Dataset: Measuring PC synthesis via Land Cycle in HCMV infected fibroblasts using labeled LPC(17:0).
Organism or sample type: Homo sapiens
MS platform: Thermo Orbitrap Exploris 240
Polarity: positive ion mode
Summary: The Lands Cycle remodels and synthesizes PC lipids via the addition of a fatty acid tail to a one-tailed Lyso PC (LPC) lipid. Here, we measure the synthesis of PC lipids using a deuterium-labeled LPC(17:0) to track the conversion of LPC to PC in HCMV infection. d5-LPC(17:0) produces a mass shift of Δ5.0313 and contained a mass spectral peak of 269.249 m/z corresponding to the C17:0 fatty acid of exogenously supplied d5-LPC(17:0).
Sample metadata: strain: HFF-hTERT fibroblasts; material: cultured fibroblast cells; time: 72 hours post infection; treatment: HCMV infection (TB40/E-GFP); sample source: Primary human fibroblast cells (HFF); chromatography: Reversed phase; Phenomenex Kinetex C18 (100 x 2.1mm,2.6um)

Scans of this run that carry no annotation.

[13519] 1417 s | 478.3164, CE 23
59.9953, 911 | 114.0262, 999 | 215.2408, 983 | 221.8379, 914

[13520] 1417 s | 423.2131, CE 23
63.8854, 70 | 190.8514, 75 | 423.2142, 999

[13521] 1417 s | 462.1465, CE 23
51.9623, 464 | 58.1088, 516 | 77.1272, 471 | 79.3322, 453 | 81.0160, 477 | 93.6229, 647 | 157.4113, 466 | 202.0890, 999 | 256.6413, 564 | 360.5617, 600

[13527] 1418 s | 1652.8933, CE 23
202.0889, 999 | 259.0597, 587 | 341.9202, 539 | 342.0813, 509 | 379.6983, 480 | 382.6295, 507 | 696.1838, 558 | 740.5306, 568 | 742.1126, 590 | 808.7627, 579 | 884.4647, 569 | 1537.7021, 621

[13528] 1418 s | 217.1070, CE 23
98.1283, 171 | 122.9482, 145 | 155.0701, 199 | 181.9935, 163 | 217.1062, 999

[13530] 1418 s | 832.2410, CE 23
107.9672, 83 | 113.8467, 71 | 221.0847, 93 | 239.0958, 106 | 263.0582, 78 | 272.7503, 75 | 281.0504, 115 | 284.3014, 65 | 299.0619, 343 | 355.0701, 999 | 359.0284, 86 | 415.0356, 70 | 429.0890, 104 | 489.0545, 91

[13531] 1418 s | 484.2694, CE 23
62.9249, 485 | 72.8813, 421 | 120.1014, 429 | 183.1807, 456 | 229.9880, 469 | 437.3059, 438 | 484.2748, 999

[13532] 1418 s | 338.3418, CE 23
67.9474, 639 | 95.0872, 483 | 109.8483, 617 | 132.1033, 706 | 189.8147, 520 | 338.3408, 999

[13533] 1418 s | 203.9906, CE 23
149.0859, 142 | 180.8280, 146 | 203.9906, 999

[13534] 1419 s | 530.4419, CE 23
57.9861, 847 | 126.8827, 833 | 139.0939, 921 | 323.3368, 889 | 451.7395, 999

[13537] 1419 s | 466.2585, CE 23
62.9221, 854 | 78.9260, 999 | 99.9442, 870 | 103.9281, 823 | 117.0247, 842 | 198.0969, 919 | 225.8643, 870 | 390.3270, 866 | 416.0726, 808 | 452.0111, 999

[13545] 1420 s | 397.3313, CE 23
61.0418, 287 | 155.8495, 362 | 183.2237, 288 | 277.0864, 297 | 346.9746, 404 | 397.3310, 999

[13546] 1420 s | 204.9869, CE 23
54.0163, 118 | 64.0546, 103 | 101.9872, 130 | 204.9871, 999

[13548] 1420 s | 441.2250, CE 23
55.0788, 45 | 65.9103, 50 | 103.9849, 43 | 235.1878, 45 | 253.0692, 40 | 422.8178, 51 | 441.2244, 999

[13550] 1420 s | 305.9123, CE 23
55.8074, 431 | 173.8209, 430 | 202.0659, 999 | 302.0129, 476

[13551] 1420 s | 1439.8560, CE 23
158.8905, 819 | 302.9165, 883 | 349.8280, 976 | 351.9172, 903 | 543.2050, 860 | 739.2988, 855 | 926.9422, 999

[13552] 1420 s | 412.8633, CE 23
73.9054, 437 | 134.9484, 485 | 158.0752, 563 | 202.0656, 999 | 216.8421, 522 | 242.1584, 516 | 282.9054, 851

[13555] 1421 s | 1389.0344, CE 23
163.9792, 768 | 194.8115, 765 | 263.0626, 749 | 299.3306, 759 | 425.7100, 821 | 487.4206, 813 | 825.5698, 999 | 967.0385, 824 | 1090.4728, 749 | 1321.4598, 913

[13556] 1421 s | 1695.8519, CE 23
365.7308, 929 | 410.2985, 999 | 421.1840, 921 | 737.2284, 885 | 901.1076, 958

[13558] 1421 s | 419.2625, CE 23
87.0359, 982 | 156.1833, 999 | 224.8741, 932 | 354.0748, 926

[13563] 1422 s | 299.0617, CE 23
74.9196, 518 | 75.0066, 570 | 78.9943, 453 | 225.1277, 566 | 227.7908, 492 | 282.9933, 502 | 299.0622, 999

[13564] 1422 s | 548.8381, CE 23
64.3353, 503 | 133.6145, 619 | 137.7406, 580 | 140.4471, 574 | 147.8803, 584 | 150.4128, 607 | 157.1827, 558 | 202.0658, 999

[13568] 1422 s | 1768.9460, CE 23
168.7319, 874 | 209.7207, 803 | 247.8893, 960 | 270.4911, 999 | 279.2576, 985 | 282.3850, 948 | 366.5082, 913 | 374.6414, 856 | 871.5025, 910 | 910.3551, 961 | 940.8971, 836 | 968.2634, 972

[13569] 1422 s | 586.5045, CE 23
86.2979, 999 | 129.3763, 838 | 242.8182, 983 | 303.1320, 910

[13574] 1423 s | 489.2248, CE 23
88.0911, 77 | 150.0464, 66 | 166.1099, 61 | 181.1705, 75 | 183.1730, 58 | 202.0653, 110 | 303.6710, 63 | 412.0713, 61 | 469.1648, 66 | 489.2246, 999

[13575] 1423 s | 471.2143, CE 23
91.8780, 250 | 91.9320, 311 | 92.8793, 300 | 141.8612, 282 | 146.1574, 283 | 279.2523, 264 | 417.7946, 362 | 471.2147, 999

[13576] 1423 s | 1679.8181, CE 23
214.8443, 834 | 243.9825, 748 | 267.3753, 779 | 280.1084, 800 | 342.6706, 999 | 368.5819, 903 | 388.3022, 870 | 430.9775, 836 | 461.0065, 879 | 779.5553, 976 | 926.7465, 804

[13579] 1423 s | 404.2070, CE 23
67.9923, 931 | 151.0269, 873 | 359.3822, 923 | 384.3968, 999

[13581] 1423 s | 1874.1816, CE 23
170.0448, 816 | 539.9693, 788 | 664.9658, 794 | 1169.5399, 912 | 1196.9784, 857 | 1350.1772, 999

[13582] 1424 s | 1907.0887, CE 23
159.1457, 880 | 222.2695, 841 | 584.4032, 814 | 612.7996, 999 | 636.2878, 897 | 733.7206, 776
